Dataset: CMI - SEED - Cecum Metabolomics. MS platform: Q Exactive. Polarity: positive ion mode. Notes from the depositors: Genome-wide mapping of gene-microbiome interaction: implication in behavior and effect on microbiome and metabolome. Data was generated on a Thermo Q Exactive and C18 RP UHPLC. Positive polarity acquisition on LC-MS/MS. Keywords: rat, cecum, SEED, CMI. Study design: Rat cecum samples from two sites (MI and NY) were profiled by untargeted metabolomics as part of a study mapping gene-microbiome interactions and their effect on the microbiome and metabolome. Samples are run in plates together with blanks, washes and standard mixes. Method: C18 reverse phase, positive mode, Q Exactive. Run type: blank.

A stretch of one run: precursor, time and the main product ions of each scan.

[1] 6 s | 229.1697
moz 116.0469; height 17 / moz 121.1134; height 22 / moz 124.0302; height 19 / moz 229.1696; height 1000

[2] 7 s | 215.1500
moz 51.9582; height 25 / moz 64.8822; height 30 / moz 84.9599; height 73 / moz 137.1348; height 35 / moz 158.9276; height 49 / moz 176.9381; height 56 / moz 204.9322; height 48 / moz 215.1539; height 1000

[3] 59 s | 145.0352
moz 84.9597; height 189 / moz 97.0074; height 85 / moz 121.9661; height 120 / moz 122.0191; height 1000

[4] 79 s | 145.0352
moz 84.9597; height 171 / moz 97.0072; height 99 / moz 102.9702; height 50 / moz 121.9659; height 111 / moz 122.0191; height 1000

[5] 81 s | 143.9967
moz 84.9597; height 1000 / moz 97.0077; height 120 / moz 102.9701; height 115 / moz 120.0235; height 397 / moz 120.9808; height 58 / moz 121.9662; height 44 / moz 122.0192; height 463

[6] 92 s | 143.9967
moz 84.9597; height 1000 / moz 97.0075; height 146 / moz 102.9701; height 188 / moz 120.0235; height 402 / moz 120.9805; height 48 / moz 121.9663; height 102 / moz 122.0191; height 445

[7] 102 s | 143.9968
moz 84.9597; height 1000 / moz 97.0074; height 145 / moz 102.0130; height 49 / moz 102.9700; height 161 / moz 120.0235; height 430 / moz 121.9659; height 56 / moz 122.0191; height 417

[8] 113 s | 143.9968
moz 84.9597; height 1000 / moz 97.0076; height 177 / moz 102.0130; height 48 / moz 102.9702; height 168 / moz 120.0235; height 473 / moz 120.9808; height 50 / moz 121.9663; height 113 / moz 122.0191; height 491

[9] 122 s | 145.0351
moz 84.9598; height 163 / moz 97.0075; height 68 / moz 121.9660; height 174 / moz 122.0191; height 1000

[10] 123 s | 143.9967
moz 84.9597; height 1000 / moz 97.0075; height 158 / moz 102.9702; height 160 / moz 120.0234; height 498 / moz 120.9810; height 56 / moz 121.9661; height 149 / moz 122.0191; height 606

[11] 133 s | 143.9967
moz 78.9972; height 60 / moz 84.9597; height 1000 / moz 97.0076; height 184 / moz 102.0129; height 66 / moz 102.9700; height 159 / moz 120.0234; height 600 / moz 121.9664; height 120 / moz 122.0191; height 643

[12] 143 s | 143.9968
moz 78.9972; height 59 / moz 84.9597; height 1000 / moz 97.0076; height 255 / moz 102.0130; height 87 / moz 102.9702; height 190 / moz 120.0235; height 721 / moz 121.9658; height 172 / moz 122.0191; height 850

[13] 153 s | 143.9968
moz 78.9973; height 70 / moz 84.9597; height 1000 / moz 97.0076; height 303 / moz 102.0127; height 51 / moz 102.9702; height 153 / moz 120.0235; height 712 / moz 121.9661; height 217 / moz 122.0192; height 806

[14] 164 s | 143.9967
moz 78.9971; height 68 / moz 84.9597; height 1000 / moz 97.0077; height 247 / moz 102.0130; height 57 / moz 102.9701; height 136 / moz 120.0235; height 748 / moz 121.9660; height 240 / moz 122.0191; height 792

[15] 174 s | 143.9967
moz 60.9581; height 40 / moz 78.9971; height 73 / moz 84.9597; height 912 / moz 97.0075; height 312 / moz 102.0129; height 73 / moz 102.9702; height 139 / moz 120.0235; height 801 / moz 120.9805; height 65 / moz 121.9660; height 303 / moz 122.0191; height 1000

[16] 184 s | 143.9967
moz 60.9581; height 72 / moz 62.9294; height 66 / moz 78.9972; height 81 / moz 84.9597; height 918 / moz 97.0075; height 318 / moz 102.0129; height 78 / moz 102.9702; height 178 / moz 120.0235; height 837 / moz 121.9660; height 340 / moz 122.0191; height 1000

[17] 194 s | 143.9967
moz 78.9971; height 79 / moz 79.0179; height 64 / moz 84.9597; height 782 / moz 97.0074; height 293 / moz 102.0131; height 65 / moz 102.9702; height 124 / moz 120.0235; height 793 / moz 121.9660; height 348 / moz 122.0191; height 1000

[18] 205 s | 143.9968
moz 60.9583; height 78 / moz 78.9975; height 66 / moz 84.9598; height 657 / moz 97.0077; height 220 / moz 102.0133; height 63 / moz 102.9701; height 137 / moz 120.0235; height 701 / moz 121.9659; height 350 / moz 122.0191; height 1000

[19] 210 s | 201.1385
moz 54.0288; height 33 / moz 80.1102; height 32 / moz 100.8558; height 39 / moz 128.0482; height 39 / moz 137.1546; height 38 / moz 201.1380; height 1000

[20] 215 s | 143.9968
moz 60.9581; height 75 / moz 62.9295; height 66 / moz 79.0180; height 78 / moz 84.9597; height 746 / moz 97.0077; height 263 / moz 102.9702; height 124 / moz 120.0236; height 714 / moz 121.9661; height 356 / moz 122.0191; height 1000

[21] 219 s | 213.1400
moz 88.0759; height 109 / moz 129.0483; height 228 / moz 131.9295; height 126 / moz 145.0433; height 235 / moz 149.9408; height 298 / moz 173.0012; height 57 / moz 213.1414; height 1000

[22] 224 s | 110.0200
moz 61.0639; height 44 / moz 67.0545; height 88 / moz 77.9239; height 42 / moz 77.9990; height 57 / moz 82.0652; height 45 / moz 87.0040; height 1000

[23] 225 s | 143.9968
moz 60.9580; height 41 / moz 62.9294; height 87 / moz 79.0179; height 96 / moz 84.9597; height 699 / moz 88.0233; height 69 / moz 97.0075; height 304 / moz 102.0127; height 65 / moz 102.9701; height 105 / moz 120.0235; height 680 / moz 121.9660; height 409 / moz 122.0192; height 1000

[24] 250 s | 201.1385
moz 172.0996; height 29 / moz 201.1383; height 1000

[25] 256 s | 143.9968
moz 60.9581; height 121 / moz 62.9295; height 93 / moz 70.0129; height 87 / moz 79.0180; height 298 / moz 84.9597; height 594 / moz 88.0229; height 139 / moz 97.0075; height 237 / moz 102.9701; height 117 / moz 103.9554; height 88 / moz 120.0235; height 638 / moz 121.9661; height 549 / moz 122.0191; height 1000

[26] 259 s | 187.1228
moz 51.9070; height 24 / moz 88.0220; height 199 / moz 187.1225; height 1000

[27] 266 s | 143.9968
moz 60.9580; height 109 / moz 62.9294; height 95 / moz 70.0129; height 76 / moz 79.0180; height 251 / moz 84.9597; height 581 / moz 88.0229; height 104 / moz 97.0078; height 181 / moz 102.9700; height 91 / moz 103.9555; height 86 / moz 120.0234; height 493 / moz 121.9660; height 561 / moz 122.0191; height 1000

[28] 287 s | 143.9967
moz 60.9580; height 46 / moz 62.9294; height 189 / moz 70.0128; height 85 / moz 79.0179; height 196 / moz 84.9597; height 582 / moz 88.0231; height 86 / moz 97.0075; height 128 / moz 102.9702; height 84 / moz 103.9551; height 150 / moz 120.0234; height 277 / moz 121.9660; height 1000 / moz 122.0191; height 877

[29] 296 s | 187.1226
moz 83.0860; height 64 / moz 88.0216; height 216 / moz 104.8937; height 35 / moz 187.1230; height 1000

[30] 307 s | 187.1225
moz 88.0215; height 195 / moz 122.9647; height 42 / moz 142.9083; height 36 / moz 187.1228; height 1000

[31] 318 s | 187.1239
moz 83.0853; height 39 / moz 88.0214; height 194 / moz 187.1227; height 1000

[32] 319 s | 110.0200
moz 72.9374; height 43 / moz 77.9988; height 126 / moz 87.0041; height 1000 / moz 96.0091; height 96

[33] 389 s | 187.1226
moz 88.0219; height 134 / moz 122.9653; height 29 / moz 187.1224; height 1000

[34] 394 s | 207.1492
moz 84.9597; height 1000 / moz 102.9705; height 152 / moz 115.9641; height 200 / moz 125.9862; height 171 / moz 143.9968; height 240 / moz 148.1126; height 99 / moz 207.1492; height 319

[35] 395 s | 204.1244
moz 72.9374; height 73 / moz 113.9636; height 1000 / moz 131.9741; height 381 / moz 154.9902; height 66 / moz 162.1276; height 57

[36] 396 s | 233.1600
moz 50.0399; height 375 / moz 148.1126; height 656 / moz 168.9460; height 729 / moz 174.1278; height 1000

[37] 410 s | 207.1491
moz 84.9597; height 1000 / moz 102.9703; height 160 / moz 115.9639; height 356 / moz 125.9860; height 163 / moz 133.9746; height 57 / moz 143.9971; height 222 / moz 148.1117; height 41 / moz 207.1490; height 391

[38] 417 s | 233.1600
moz 148.1118; height 478 / moz 174.1278; height 1000 / moz 202.8570; height 344

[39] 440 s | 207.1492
moz 72.0117; height 41 / moz 80.9479; height 51 / moz 84.9597; height 1000 / moz 102.9703; height 165 / moz 115.9640; height 891 / moz 125.9861; height 181 / moz 133.9745; height 241 / moz 143.9966; height 322 / moz 148.1116; height 55 / moz 149.0592; height 50 / moz 165.9908; height 60 / moz 177.1062; height 43 / moz 184.0021; height 66 / moz 207.1489; height 836

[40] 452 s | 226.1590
moz 90.9766; height 392 / moz 91.0546; height 73 / moz 226.1595; height 1000

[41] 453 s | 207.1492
moz 84.9597; height 640 / moz 102.9699; height 47 / moz 115.9640; height 1000 / moz 125.9857; height 58 / moz 133.9747; height 231 / moz 143.9965; height 188 / moz 148.1122; height 224 / moz 149.0596; height 84 / moz 190.0983; height 47 / moz 207.1490; height 856

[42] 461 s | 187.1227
moz 74.1039; height 10 / moz 88.0214; height 68 / moz 122.9643; height 28 / moz 160.8978; height 12 / moz 187.1226; height 1000

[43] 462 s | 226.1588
moz 69.9228; height 55 / moz 90.9766; height 575 / moz 92.0299; height 63 / moz 193.2202; height 69 / moz 226.1585; height 1000

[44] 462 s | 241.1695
moz 54.0571; height 41 / moz 70.8972; height 45 / moz 85.9667; height 49 / moz 93.9392; height 46 / moz 241.1697; height 1000

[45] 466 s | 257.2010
moz 53.9870; height 41 / moz 58.9157; height 45 / moz 90.0078; height 58 / moz 178.8168; height 55 / moz 257.2007; height 1000

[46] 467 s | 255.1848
moz 119.9316; height 56 / moz 134.8987; height 55 / moz 173.7883; height 66 / moz 195.9707; height 70 / moz 255.1856; height 1000

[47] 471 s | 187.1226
moz 66.0930; height 7 / moz 88.0216; height 73 / moz 122.9642; height 40 / moz 187.1225; height 1000

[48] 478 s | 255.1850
moz 78.9891; height 55 / moz 230.7430; height 58 / moz 235.7625; height 62 / moz 255.1857; height 1000

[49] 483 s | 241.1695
moz 136.8453; height 41 / moz 241.1695; height 1000

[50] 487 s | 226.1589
moz 83.0857; height 77 / moz 90.9766; height 393 / moz 111.9544; height 45 / moz 192.9270; height 49 / moz 226.1588; height 1000

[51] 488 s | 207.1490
moz 84.9598; height 128 / moz 115.9639; height 1000 / moz 133.9743; height 291 / moz 148.1116; height 172 / moz 165.9910; height 46 / moz 184.0017; height 120 / moz 207.1491; height 775

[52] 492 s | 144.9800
moz 62.9294; height 194 / moz 103.9554; height 129 / moz 121.9660; height 1000 / moz 144.9819; height 48

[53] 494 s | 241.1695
moz 60.0194; height 27 / moz 66.0304; height 33 / moz 100.0071; height 28 / moz 212.1416; height 39 / moz 241.1696; height 1000

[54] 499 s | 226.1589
moz 69.0702; height 38 / moz 90.9766; height 379 / moz 226.1589; height 1000

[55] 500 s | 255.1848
moz 57.0701; height 35 / moz 87.0314; height 35 / moz 116.0114; height 33 / moz 123.8662; height 41 / moz 255.1852; height 1000

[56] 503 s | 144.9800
moz 62.9294; height 202 / moz 103.9554; height 148 / moz 121.9660; height 1000

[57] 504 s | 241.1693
moz 200.1208; height 27 / moz 241.1698; height 1000

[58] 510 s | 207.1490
moz 115.9639; height 1000 / moz 133.9742; height 266 / moz 148.1120; height 210 / moz 165.9907; height 43 / moz 184.0014; height 94 / moz 207.1488; height 744

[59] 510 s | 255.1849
moz 77.8935; height 33 / moz 131.0965; height 44 / moz 142.1232; height 39 / moz 255.1853; height 1000

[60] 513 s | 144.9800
moz 62.9294; height 206 / moz 103.9555; height 141 / moz 121.9660; height 1000 / moz 144.9818; height 41

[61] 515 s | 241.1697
moz 113.0366; height 23 / moz 241.1694; height 1000

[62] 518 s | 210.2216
moz 57.0055; height 40 / moz 79.0993; height 39 / moz 81.0701; height 49 / moz 118.9599; height 46 / moz 119.9570; height 175 / moz 125.0697; height 53 / moz 128.9505; height 734 / moz 146.9609; height 498 / moz 152.0064; height 57 / moz 164.1783; height 51 / moz 210.2214; height 1000

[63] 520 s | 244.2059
moz 74.8766; height 54 / moz 97.9422; height 70 / moz 121.8912; height 57 / moz 184.8894; height 70 / moz 244.2080; height 1000

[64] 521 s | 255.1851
moz 66.0225; height 23 / moz 103.1273; height 23 / moz 106.0291; height 22 / moz 164.9704; height 21 / moz 255.1853; height 1000

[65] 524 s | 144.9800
moz 62.9294; height 168 / moz 103.9554; height 142 / moz 121.9660; height 1000 / moz 144.9816; height 42

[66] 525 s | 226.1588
moz 50.9148; height 19 / moz 83.0855; height 49 / moz 90.9766; height 216 / moz 93.8809; height 22 / moz 96.9613; height 19 / moz 184.8894; height 44 / moz 205.1446; height 20 / moz 226.1591; height 1000

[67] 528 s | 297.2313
moz 71.0859; height 66 / moz 232.8985; height 65 / moz 233.8987; height 141 / moz 297.2311; height 1000

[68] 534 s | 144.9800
moz 62.9294; height 222 / moz 103.9554; height 129 / moz 121.9660; height 1000

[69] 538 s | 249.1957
moz 190.1593; height 145 / moz 249.1961; height 1000

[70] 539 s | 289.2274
moz 230.1908; height 68 / moz 289.2273; height 1000

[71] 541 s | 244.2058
moz 51.0218; height 36 / moz 65.9562; height 40 / moz 120.9812; height 52 / moz 136.1516; height 45 / moz 244.2083; height 1000

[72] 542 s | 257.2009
moz 62.0513; height 24 / moz 257.2011; height 1000

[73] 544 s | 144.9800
moz 62.9294; height 221 / moz 103.9555; height 131 / moz 121.9661; height 1000

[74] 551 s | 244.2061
moz 60.9876; height 74 / moz 67.0353; height 54 / moz 137.8486; height 64 / moz 201.1390; height 99 / moz 238.8786; height 80 / moz 244.2080; height 1000

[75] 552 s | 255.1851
moz 50.0285; height 28 / moz 62.0574; height 29 / moz 101.0879; height 32 / moz 108.9927; height 41 / moz 255.1855; height 1000

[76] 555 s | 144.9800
moz 62.9294; height 198 / moz 103.9555; height 136 / moz 121.9661; height 1000

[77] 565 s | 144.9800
moz 62.9294; height 168 / moz 103.9555; height 136 / moz 121.9661; height 1000

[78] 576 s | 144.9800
moz 62.9294; height 215 / moz 103.9555; height 157 / moz 120.9644; height 64 / moz 121.9660; height 1000 / moz 144.9823; height 47

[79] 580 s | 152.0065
moz 88.0041; height 1000 / moz 97.0094; height 164 / moz 98.0073; height 112 / moz 111.0202; height 126 / moz 115.9640; height 301

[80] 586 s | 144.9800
moz 62.9294; height 175 / moz 103.9554; height 113 / moz 121.9660; height 1000 / moz 144.9821; height 43

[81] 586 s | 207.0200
moz 115.9640; height 1000 / moz 116.9716; height 65 / moz 133.9745; height 290 / moz 165.9908; height 58 / moz 184.0018; height 111

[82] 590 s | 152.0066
moz 88.0042; height 1000 / moz 89.0015; height 84 / moz 97.0097; height 485 / moz 98.0075; height 114 / moz 106.0146; height 86 / moz 111.0201; height 208 / moz 115.9639; height 179 / moz 133.9743; height 171 / moz 148.1294; height 79

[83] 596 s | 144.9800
moz 62.9294; height 174 / moz 103.9554; height 121 / moz 121.9660; height 1000 / moz 144.9820; height 55

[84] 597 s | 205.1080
moz 115.9639; height 1000 / moz 133.9744; height 201 / moz 165.9914; height 42 / moz 184.0018; height 103

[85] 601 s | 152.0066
moz 81.8808; height 46 / moz 86.8812; height 44 / moz 87.9793; height 44 / moz 88.0042; height 1000 / moz 89.0020; height 247 / moz 97.0095; height 548 / moz 98.0070; height 207 / moz 100.0138; height 249 / moz 111.0204; height 180 / moz 115.9640; height 192 / moz 133.9744; height 183 / moz 138.9798; height 104

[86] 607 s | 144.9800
moz 62.9294; height 232 / moz 103.9554; height 118 / moz 121.9661; height 1000

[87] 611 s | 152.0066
moz 68.0494; height 54 / moz 69.0979; height 51 / moz 88.0042; height 1000 / moz 89.0019; height 122 / moz 97.0096; height 396 / moz 98.0070; height 108 / moz 102.0155; height 54 / moz 111.0200; height 94 / moz 115.9637; height 213 / moz 133.9751; height 72

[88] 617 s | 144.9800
moz 62.9294; height 184 / moz 103.9553; height 121 / moz 121.9660; height 1000 / moz 144.9823; height 53

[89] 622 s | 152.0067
moz 68.0500; height 78 / moz 88.0042; height 1000 / moz 89.0018; height 86 / moz 97.0095; height 372 / moz 138.9804; height 95

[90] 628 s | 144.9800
moz 62.9294; height 175 / moz 103.9556; height 137 / moz 121.9661; height 1000 / moz 144.9827; height 56

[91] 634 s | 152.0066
moz 88.0042; height 1000 / moz 97.0094; height 519 / moz 100.0129; height 90 / moz 111.0198; height 205 / moz 115.9639; height 170
